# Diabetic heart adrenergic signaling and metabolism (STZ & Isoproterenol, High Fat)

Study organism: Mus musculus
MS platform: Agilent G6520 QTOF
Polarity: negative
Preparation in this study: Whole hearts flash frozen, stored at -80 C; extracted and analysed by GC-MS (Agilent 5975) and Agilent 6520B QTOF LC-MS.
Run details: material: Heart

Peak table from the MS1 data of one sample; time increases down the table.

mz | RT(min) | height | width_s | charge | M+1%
195.907 | 19.44 | 1.1e3 | 46 | - | -
475.296 | 19.44 | 6.7e2 | 6 | - | -
1010.007 | 19.44 | 6.6e2 | 121 | - | -
275.220 | 19.46 | 1.2e3 | 151 | - | -
116.930 | 19.46 | 9.2e2 | 11 | - | -
152.925 | 19.46 | 5.9e2 | 7 | - | -
390.254 | 19.47 | 1.1e3 | 92 | - | -
474.844 | 19.47 | 6.0e2 | 7 | - | -
476.334 | 19.49 | 8.8e2 | 47 | - | -
959.973 | 19.49 | 8.1e2 | 12 | - | -
275.109 | 19.49 | 8.0e2 | 9 | - | -
364.241 | 19.51 | 6.8e2 | 14 | - | -
404.225 | 19.51 | 6.2e2 | 8 | - | -
192.912 | 19.51 | 6.1e2 | 17 | - | -
197.958 | 19.54 | 1.4e3 | 12 | - | -
450.314 | 19.54 | 7.6e2 | 22 | - | -
192.960 | 19.54 | 7.4e2 | 10 | - | -
162.838 | 19.54 | 6.2e2 | 6 | - | -
448.267 | 19.54 | 5.8e2 | 13 | - | -
444.906 | 19.56 | 1.0e3 | 14 | - | -
501.268 | 19.56 | 7.8e2 | 66 | - | -
88.989 | 19.56 | 7.3e2 | 9 | - | -
199.954 | 19.56 | 6.4e2 | 17 | - | -
380.905 | 19.56 | 6.4e2 | 46 | - | -
116.960 | 19.57 | 1.2e3 | 23 | - | -
156.945 | 19.57 | 1.2e3 | 37 | - | -
311.908 | 19.57 | 9.5e2 | 9 | - | -
397.870 | 19.57 | 6.5e2 | 14 | - | -
192.964 | 19.57 | 6.3e2 | 9 | - | -
1015.993 | 19.57 | 5.9e2 | 102 | - | -
259.922 | 19.59 | 1.1e3 | 23 | - | -
370.869 | 19.59 | 8.1e2 | 9 | - | -
488.289 | 19.61 | 9.7e2 | 16 | - | -
347.206 | 19.61 | 5.9e2 | 11 | - | -
459.304 | 19.62 | 6.3e2 | 35 | - | -
440.870 | 19.62 | 5.8e2 | 19 | - | -
311.904 | 19.64 | 1.2e3 | 8 | - | -
503.281 | 19.64 | 1.1e3 | 15 | - | -
370.873 | 19.64 | 9.9e2 | 16 | - | -
828.996 | 19.64 | 8.8e2 | 22 | - | -
235.923 | 19.64 | 6.9e2 | 14 | - | -
230.916 | 19.66 | 7.0e2 | 45 | - | -
297.824 | 19.67 | 9.9e2 | 18 | - | -
138.939 | 19.67 | 8.2e2 | 12 | - | -
444.249 | 19.67 | 6.3e2 | 7 | - | -
209.935 | 19.69 | 1.0e3 | 16 | - | -
473.280 | 19.69 | 1.0e3 | 54 | - | -
490.294 | 19.69 | 7.7e2 | 18 | - | -
505.275 | 19.69 | 6.7e2 | 9 | - | -
299.821 | 19.69 | 6.6e2 | 20 | - | -
404.234 | 19.69 | 5.8e2 | 24 | - | -
155.947 | 19.71 | 1.3e3 | 54 | - | -
408.280 | 19.71 | 1.3e3 | 29 | - | -
294.891 | 19.71 | 1.0e3 | 32 | - | -
435.290 | 19.71 | 9.0e2 | 6 | - | -
959.973 | 19.71 | 8.9e2 | 115 | - | -
290.909 | 19.71 | 8.1e2 | 6 | - | -
335.903 | 19.72 | 9.7e2 | 35 | - | -
448.277 | 19.72 | 6.8e2 | 37 | - | -
617.346 | 19.72 | 6.3e2 | 13 | - | -
462.275 | 19.76 | 9.5e2 | 16 | - | -
275.108 | 19.76 | 6.1e2 | 13 | - | -
260.920 | 19.77 | 9.6e2 | 50 | - | -
200.987 | 19.79 | 8.8e2 | 11 | - | -
491.265 | 19.79 | 7.0e2 | 36 | - | -
273.886 | 19.81 | 9.8e2 | 6 | - | -
488.285 | 19.81 | 8.9e2 | 120 | - | -
325.022 | 19.81 | 8.8e2 | 14 | - | -
476.328 | 19.81 | 6.0e2 | 16 | - | -
247.044 | 19.82 | 8.9e2 | 16 | - | -
350.859 | 19.82 | 7.8e2 | 31 | - | -
1040.028 | 19.82 | 6.5e2 | 16 | - | -
561.978 | 19.84 | 1.2e3 | 9 | - | -
259.017 | 19.84 | 9.1e2 | 10 | - | -
419.035 | 19.84 | 9.0e2 | 8 | - | -
390.022 | 19.84 | 6.3e2 | 10 | - | -
210.999 | 19.85 | 1.4e3 | 7 | - | -
450.033 | 19.85 | 1.3e3 | 11 | - | -
384.010 | 19.85 | 9.9e2 | 11 | - | -
517.029 | 19.85 | 6.1e2 | 7 | - | -
581.975 | 19.85 | 5.8e2 | 9 | - | -
383.056 | 19.87 | 1.1e3 | 8 | - | -
462.278 | 19.87 | 9.2e2 | 18 | - | -
715.102 | 19.87 | 8.2e2 | 8 | - | -
426.000 | 19.87 | 7.6e2 | 11 | - | -
419.030 | 19.87 | 7.1e2 | 12 | - | -
450.312 | 19.87 | 5.9e2 | 5 | - | -
273.883 | 19.89 | 7.5e2 | 37 | - | -
364.240 | 19.90 | 5.7e2 | 16 | - | -
116.930 | 19.92 | 1.0e3 | 5 | - | -
338.895 | 19.92 | 6.7e2 | 19 | - | -
365.901 | 19.92 | 6.2e2 | 4 | - | -
635.357 | 19.94 | 7.8e2 | 81 | - | -
476.338 | 19.94 | 6.7e2 | 14 | - | -
693.971 | 19.94 | 5.8e2 | 60 | - | -
490.284 | 19.95 | 5.9e2 | 16 | - | -
335.905 | 19.99 | 8.0e2 | 8 | - | -
504.300 | 19.99 | 6.5e2 | 36 | - | -
255.232 | 20.00 | 1.1e3 | 25 | - | -
311.908 | 20.00 | 9.4e2 | 11 | - | -
432.264 | 20.00 | 7.0e2 | 88 | - | -
475.299 | 20.00 | 6.5e2 | 30 | - | -
188.942 | 20.00 | 6.2e2 | 11 | - | -
255.233 | 20.04 | 1.3e3 | 71 | - | -
136.892 | 20.04 | 7.8e2 | 9 | - | -
365.894 | 20.04 | 7.5e2 | 9 | - | -
294.888 | 20.05 | 1.3e3 | 9 | - | -
337.900 | 20.07 | 9.6e2 | 58 | - | -
450.314 | 20.09 | 7.6e2 | 19 | - | -
297.823 | 20.10 | 1.2e3 | 7 | - | -
352.859 | 20.10 | 1.1e3 | 42 | - | -
215.914 | 20.10 | 7.1e2 | 26 | - | -
290.911 | 20.12 | 1.0e3 | 15 | - | -
276.934 | 20.12 | 7.2e2 | 18 | - | -
408.284 | 20.14 | 1.1e3 | 24 | - | -
390.251 | 20.14 | 8.2e2 | 14 | - | -
515.287 | 20.14 | 6.4e2 | 36 | - | -
347.211 | 20.14 | 5.9e2 | 14 | - | -
828.990 | 20.15 | 9.7e2 | 260 | - | -
352.856 | 20.17 | 1.1e3 | 5 | - | -
314.906 | 20.17 | 8.8e2 | 33 | - | -
330.918 | 20.17 | 8.2e2 | 44 | - | -
1040.037 | 20.17 | 7.0e2 | 30 | - | -
558.065 | 20.17 | 6.8e2 | 54 | - | -
209.935 | 20.19 | 9.9e2 | 48 | - | -
473.281 | 20.19 | 7.8e2 | 7 | - | -
325.020 | 20.20 | 1.0e3 | 16 | - | -
491.264 | 20.20 | 6.6e2 | 16 | - | -
338.899 | 20.22 | 8.8e2 | 14 | - | -
444.244 | 20.22 | 6.8e2 | 44 | - | -
297.826 | 20.24 | 9.8e2 | 17 | - | -
233.060 | 20.24 | 9.2e2 | 7 | - | -
442.869 | 20.24 | 7.7e2 | 20 | - | -
162.839 | 20.25 | 8.0e2 | 18 | - | -
505.277 | 20.25 | 6.8e2 | 7 | - | -
318.889 | 20.25 | 6.0e2 | 13 | - | -
490.290 | 20.25 | 5.8e2 | 8 | - | -
289.911 | 20.27 | 1.1e3 | 35 | - | -
273.885 | 20.27 | 7.5e2 | 16 | - | -
116.959 | 20.29 | 1.3e3 | 28 | - | -
380.905 | 20.29 | 6.9e2 | 54 | - | -
476.334 | 20.29 | 6.8e2 | 22 | - | -
268.902 | 20.30 | 1.4e3 | 30 | - | -
338.896 | 20.32 | 9.0e2 | 32 | - | -
138.939 | 20.32 | 8.6e2 | 51 | - | -
395.870 | 20.32 | 6.3e2 | 27 | - | -
211.079 | 20.32 | 6.2e2 | 23 | - | -
503.276 | 20.34 | 1.2e3 | 44 | - | -
408.279 | 20.34 | 1.1e3 | 7 | - | -
462.272 | 20.34 | 1.1e3 | 28 | - | -
219.845 | 20.34 | 8.5e2 | 12 | - | -
247.042 | 20.34 | 7.9e2 | 11 | - | -
216.915 | 20.34 | 6.4e2 | 16 | - | -
297.823 | 20.35 | 1.3e3 | 27 | - | -
504.296 | 20.35 | 6.8e2 | 16 | - | -
364.237 | 20.37 | 6.4e2 | 55 | - | -
434.297 | 20.39 | 1.1e3 | 35 | - | -
501.266 | 20.39 | 8.6e2 | 18 | - | -
270.901 | 20.39 | 7.2e2 | 7 | - | -
459.310 | 20.39 | 6.8e2 | 9 | - | -
435.283 | 20.40 | 1.1e3 | 123 | - | -
230.916 | 20.40 | 8.4e2 | 39 | - | -
174.060 | 20.40 | 7.3e2 | 34 | - | -
330.920 | 20.42 | 8.8e2 | 11 | - | -
501.270 | 20.45 | 8.0e2 | 37 | - | -
290.908 | 20.48 | 9.8e2 | 37 | - | -
260.920 | 20.48 | 9.3e2 | 12 | - | -
299.820 | 20.50 | 8.3e2 | 28 | - | -
313.908 | 20.50 | 8.1e2 | 53 | - | -
477.273 | 20.50 | 8.0e2 | 31 | - | -
442.869 | 20.50 | 7.0e2 | 21 | - | -
160.842 | 20.50 | 6.9e2 | 28 | - | -
215.915 | 20.50 | 6.2e2 | 17 | - | -
408.283 | 20.53 | 1.1e3 | 66 | - | -
325.021 | 20.53 | 9.1e2 | 53 | - | -
397.864 | 20.55 | 7.1e2 | 49 | - | -
515.285 | 20.55 | 6.6e2 | 23 | - | -
275.104 | 20.55 | 6.5e2 | 24 | - | -
463.275 | 20.57 | 1.1e3 | 49 | - | -
365.890 | 20.57 | 8.5e2 | 27 | - | -
450.307 | 20.57 | 6.7e2 | 28 | - | -
318.884 | 20.58 | 8.5e2 | 16 | - | -
330.917 | 20.60 | 8.5e2 | 10 | - | -
268.902 | 20.63 | 1.4e3 | 18 | - | -
440.873 | 20.63 | 9.5e2 | 25 | - | -
283.265 | 20.63 | 8.9e2 | 124 | - | -
488.282 | 20.63 | 7.2e2 | 7 | - | -
503.278 | 20.65 | 1.0e3 | 71 | - | -
255.234 | 20.65 | 1.0e3 | 32 | - | -
473.286 | 20.65 | 8.1e2 | 26 | - | -
137.936 | 20.65 | 6.0e2 | 50 | - | -
505.280 | 20.65 | 5.7e2 | 23 | - | -
289.913 | 20.68 | 1.3e3 | 14 | - | -
318.889 | 20.68 | 6.1e2 | 14 | - | -
432.263 | 20.68 | 6.0e2 | 27 | - | -
440.868 | 20.70 | 7.2e2 | 7 | - | -
491.266 | 20.70 | 6.1e2 | 13 | - | -
290.908 | 20.73 | 8.6e2 | 11 | - | -
216.916 | 20.73 | 7.3e2 | 8 | - | -
116.956 | 20.75 | 1.3e3 | 21 | - | -
235.926 | 20.75 | 7.3e2 | 17 | - | -
395.866 | 20.75 | 6.4e2 | 20 | - | -
215.914 | 20.77 | 6.8e2 | 8 | - | -
558.065 | 20.77 | 6.8e2 | 32 | - | -
174.060 | 20.77 | 6.4e2 | 28 | - | -
967.002 | 20.80 | 5.9e2 | 84 | - | -
397.868 | 20.80 | 5.7e2 | 12 | - | -
747.091 | 20.82 | 9.1e2 | 7 | - | -
400.007 | 20.83 | 1.1e3 | 10 | - | -
466.025 | 20.83 | 1.0e3 | 13 | - | -
442.001 | 20.83 | 8.0e2 | 13 | - | -
435.977 | 20.83 | 6.0e2 | 9 | - | -
150.043 | 20.85 | 5.7e2 | 12 | - | -
406.016 | 20.87 | 9.4e2 | 11 | - | -
518.005 | 20.87 | 7.2e2 | 8 | - | -
416.268 | 20.87 | 6.5e2 | 19 | - | -
318.884 | 20.88 | 9.1e2 | 21 | - | -
450.312 | 20.88 | 6.8e2 | 26 | - | -
473.277 | 20.88 | 6.4e2 | 17 | - | -
397.861 | 20.90 | 5.9e2 | 8 | - | -
159.892 | 20.92 | 1.2e3 | 13 | - | -
938.997 | 20.92 | 8.0e2 | 47 | - | -
247.048 | 20.92 | 7.7e2 | 15 | - | -
260.919 | 20.93 | 8.7e2 | 16 | - | -
192.911 | 20.95 | 1.1e3 | 17 | - | -
428.838 | 20.95 | 1.1e3 | 16 | - | -
462.275 | 20.95 | 7.5e2 | 9 | - | -
275.107 | 20.97 | 6.3e2 | 17 | - | -
416.273 | 20.98 | 6.8e2 | 12 | - | -
219.847 | 20.98 | 6.1e2 | 16 | - | -
338.899 | 21.00 | 8.5e2 | 12 | - | -
195.029 | 21.00 | 6.1e2 | 9 | - | -
311.908 | 21.02 | 1.2e3 | 22 | - | -
297.820 | 21.02 | 7.1e2 | 14 | - | -
289.910 | 21.03 | 9.8e2 | 24 | - | -
120.039 | 21.03 | 6.3e2 | 89 | - | -
135.895 | 21.05 | 9.5e2 | 12 | - | -
330.919 | 21.07 | 1.1e3 | 59 | - | -
397.869 | 21.07 | 6.5e2 | 14 | - | -
247.043 | 21.10 | 8.6e2 | 16 | - | -
316.879 | 21.10 | 7.3e2 | 12 | - | -
364.238 | 21.10 | 6.6e2 | 49 | - | -
260.921 | 21.11 | 1.1e3 | 29 | - | -
235.923 | 21.11 | 8.7e2 | 100 | - | -
276.934 | 21.11 | 6.6e2 | 63 | - | -
134.972 | 21.11 | 6.2e2 | 4 | - | -
297.824 | 21.13 | 9.7e2 | 57 | - | -
473.276 | 21.13 | 8.2e2 | 10 | - | -
390.258 | 21.13 | 7.9e2 | 7 | - | -
197.958 | 21.13 | 7.4e2 | 38 | - | -
501.272 | 21.13 | 6.0e2 | 8 | - | -
290.906 | 21.15 | 7.9e2 | 19 | - | -
462.270 | 21.15 | 6.9e2 | 23 | - | -
504.293 | 21.15 | 6.0e2 | 4 | - | -
397.863 | 21.16 | 6.6e2 | 12 | - | -
188.940 | 21.16 | 6.2e2 | 15 | - | -
476.336 | 21.16 | 6.1e2 | 10 | - | -
338.896 | 21.18 | 1.1e3 | 26 | - | -
270.901 | 21.20 | 1.1e3 | 6 | - | -
558.064 | 21.20 | 6.0e2 | 20 | - | -
141.016 | 21.21 | 5.7e2 | 65 | - | -
176.046 | 21.25 | 1.1e3 | 84 | - | -
233.061 | 21.25 | 9.3e2 | 9 | - | -
442.869 | 21.25 | 7.7e2 | 51 | - | -
390.251 | 21.25 | 7.1e2 | 10 | - | -
188.942 | 21.25 | 6.7e2 | 24 | - | -
475.293 | 21.25 | 6.0e2 | 21 | - | -
365.890 | 21.26 | 8.5e2 | 39 | - | -
351.863 | 21.26 | 6.8e2 | 17 | - | -
515.283 | 21.26 | 5.7e2 | 28 | - | -
209.935 | 21.28 | 1.1e3 | 53 | - | -
501.265 | 21.28 | 7.9e2 | 61 | - | -
693.971 | 21.28 | 5.8e2 | 39 | - | -
230.916 | 21.30 | 7.8e2 | 11 | - | -
474.842 | 21.31 | 7.5e2 | 53 | - | -
380.909 | 21.31 | 7.0e2 | 15 | - | -
395.869 | 21.35 | 8.1e2 | 45 | - | -
270.896 | 21.35 | 8.1e2 | 8 | - | -
416.266 | 21.36 | 5.8e2 | 16 | - | -
268.902 | 21.38 | 1.3e3 | 50 | - | -
463.271 | 21.40 | 1.2e3 | 47 | - | -
290.907 | 21.40 | 8.9e2 | 41 | - | -
398.866 | 21.40 | 8.4e2 | 40 | - | -
313.909 | 21.40 | 6.9e2 | 17 | - | -
316.883 | 21.40 | 5.7e2 | 12 | - | -
489.280 | 21.41 | 1.3e3 | 32 | - | -
440.873 | 21.41 | 9.5e2 | 54 | - | -
247.045 | 21.41 | 6.9e2 | 6 | - | -
441.875 | 21.41 | 6.5e2 | 11 | - | -
289.909 | 21.43 | 1.1e3 | 23 | - | -
938.995 | 21.43 | 8.6e2 | 156 | - | -
230.919 | 21.43 | 7.3e2 | 40 | - | -
299.821 | 21.45 | 8.4e2 | 48 | - | -
488.282 | 21.45 | 7.4e2 | 9 | - | -
477.269 | 21.48 | 8.4e2 | 47 | - | -
338.895 | 21.50 | 9.1e2 | 6 | - | -
462.273 | 21.50 | 6.9e2 | 14 | - | -
325.024 | 21.51 | 6.8e2 | 19 | - | -
476.337 | 21.51 | 5.7e2 | 8 | - | -
311.905 | 21.53 | 1.3e3 | 13 | - | -
133.011 | 21.55 | 1.1e3 | 9 | - | -
176.044 | 21.55 | 1.0e3 | 9 | - | -
380.906 | 21.55 | 7.4e2 | 37 | - | -
247.047 | 21.58 | 6.7e2 | 4 | - | -
189.041 | 21.60 | 6.9e2 | 9 | - | -
488.286 | 21.60 | 6.3e2 | 24 | - | -
338.897 | 21.61 | 1.2e3 | 21 | - | -
257.009 | 21.65 | 9.8e2 | 11 | - | -
374.977 | 21.65 | 7.9e2 | 13 | - | -
473.280 | 21.65 | 6.4e2 | 13 | - | -
360.976 | 21.66 | 7.6e2 | 7 | - | -
278.989 | 21.68 | 7.4e2 | 9 | - | -
195.043 | 21.68 | 7.3e2 | 8 | - | -
435.287 | 21.68 | 6.7e2 | 19 | - | -
96.970 | 21.68 | 6.1e2 | 8 | - | -
581.364 | 21.68 | 6.1e2 | 60 | - | -
573.024 | 21.70 | 8.6e2 | 7 | - | -
354.961 | 21.70 | 7.6e2 | 8 | - | -
313.908 | 21.70 | 7.3e2 | 32 | - | -
412.826 | 21.70 | 7.0e2 | 28 | - | -
318.981 | 21.71 | 1.2e3 | 12 | - | -
447.275 | 21.71 | 8.8e2 | 59 | - | -
378.988 | 21.71 | 8.6e2 | 8 | - | -
828.998 | 21.71 | 6.6e2 | 8 | - | -
215.915 | 21.73 | 5.7e2 | 41 | - | -
318.886 | 21.74 | 9.4e2 | 44 | - | -
365.896 | 21.76 | 6.8e2 | 10 | - | -
138.940 | 21.78 | 9.3e2 | 35 | - | -
325.016 | 21.78 | 7.3e2 | 22 | - | -
245.008 | 21.79 | 1.2e3 | 7 | - | -
440.876 | 21.79 | 1.1e3 | 17 | - | -
439.877 | 21.79 | 6.3e2 | 21 | - | -
303.011 | 21.81 | 1.2e3 | 5 | - | -
423.275 | 21.81 | 8.2e2 | 20 | - | -
435.282 | 21.81 | 7.5e2 | 20 | - | -
395.868 | 21.81 | 7.3e2 | 35 | - | -
275.219 | 21.83 | 1.2e3 | 16 | - | -
294.892 | 21.83 | 1.1e3 | 16 | - | -
289.912 | 21.83 | 1.0e3 | 13 | - | -
270.907 | 21.83 | 6.8e2 | 8 | - | -
711.940 | 21.84 | 8.9e2 | 106 | - | -
289.909 | 21.84 | 8.3e2 | 15 | - | -
462.274 | 21.84 | 8.0e2 | 29 | - | -
138.938 | 21.84 | 7.7e2 | 6 | - | -
157.014 | 21.86 | 7.7e2 | 7 | - | -
132.931 | 21.86 | 6.0e2 | 42 | - | -
260.919 | 21.88 | 1.0e3 | 59 | - | -
311.908 | 21.89 | 1.1e3 | 27 | - | -
214.994 | 21.89 | 9.5e2 | 9 | - | -
489.280 | 21.91 | 1.1e3 | 31 | - | -
283.265 | 21.91 | 6.7e2 | 16 | - | -
390.255 | 21.93 | 9.2e2 | 52 | - | -
276.935 | 21.93 | 7.5e2 | 8 | - | -
380.990 | 21.96 | 1.0e3 | 8 | - | -
196.037 | 21.98 | 1.0e3 | 18 | - | -
214.999 | 21.98 | 7.9e2 | 9 | - | -
489.059 | 21.99 | 7.7e2 | 18 | - | -
294.888 | 21.99 | 6.6e2 | 13 | - | -
488.277 | 21.99 | 5.9e2 | 9 | - | -
199.043 | 22.01 | 7.2e2 | 18 | - | -
213.002 | 22.01 | 7.0e2 | 14 | - | -
174.058 | 22.03 | 9.2e2 | 97 | - | -
1015.993 | 22.03 | 6.0e2 | 18 | - | -
410.084 | 22.04 | 1.3e3 | 17 | - | -
67.020 | 22.04 | 1.1e3 | 15 | - | -
417.099 | 22.04 | 8.8e2 | 17 | - | -
424.096 | 22.04 | 6.5e2 | 12 | - | -
820.046 | 22.06 | 8.5e2 | 12 | - | -
679.965 | 22.08 | 9.0e2 | 13 | - | -
295.146 | 22.08 | 7.3e2 | 9 | - | -
276.929 | 22.08 | 6.3e2 | 6 | - | -
434.293 | 22.08 | 5.9e2 | 11 | - | -
822.010 | 22.09 | 1.2e3 | 12 | - | -
375.973 | 22.09 | 1.0e3 | 18 | - | -
753.059 | 22.09 | 8.2e2 | 9 | 2 | 65
802.031 | 22.11 | 1.2e3 | 12 | - | -
408.014 | 22.11 | 9.5e2 | 12 | - | -
412.084 | 22.11 | 7.5e2 | 10 | - | -
527.929 | 22.11 | 6.4e2 | 21 | - | -
705.986 | 22.11 | 6.3e2 | 12 | - | -
484.965 | 22.11 | 6.0e2 | 12 | - | -
380.992 | 22.13 | 1.3e3 | 11 | - | -
408.284 | 22.19 | 6.8e2 | 23 | - | -
503.284 | 22.19 | 6.5e2 | 9 | - | -
197.956 | 22.19 | 6.1e2 | 18 | - | -
195.909 | 22.21 | 6.4e2 | 13 | - | -
380.904 | 22.23 | 8.6e2 | 40 | - | -
456.831 | 22.26 | 6.7e2 | 21 | - | -
959.970 | 22.26 | 6.6e2 | 28 | - | -
230.917 | 22.28 | 8.7e2 | 46 | - | -
503.277 | 22.29 | 9.2e2 | 65 | - | -
273.882 | 22.29 | 7.4e2 | 13 | - | -
412.832 | 22.29 | 6.5e2 | 10 | - | -
379.917 | 22.29 | 5.7e2 | 20 | - | -
440.873 | 22.31 | 1.4e3 | 29 | - | -
534.810 | 22.31 | 6.7e2 | 27 | - | -
290.903 | 22.33 | 8.5e2 | 11 | - | -
398.861 | 22.34 | 9.1e2 | 21 | - | -
137.937 | 22.34 | 6.6e2 | 25 | - | -
299.821 | 22.34 | 6.3e2 | 32 | - | -
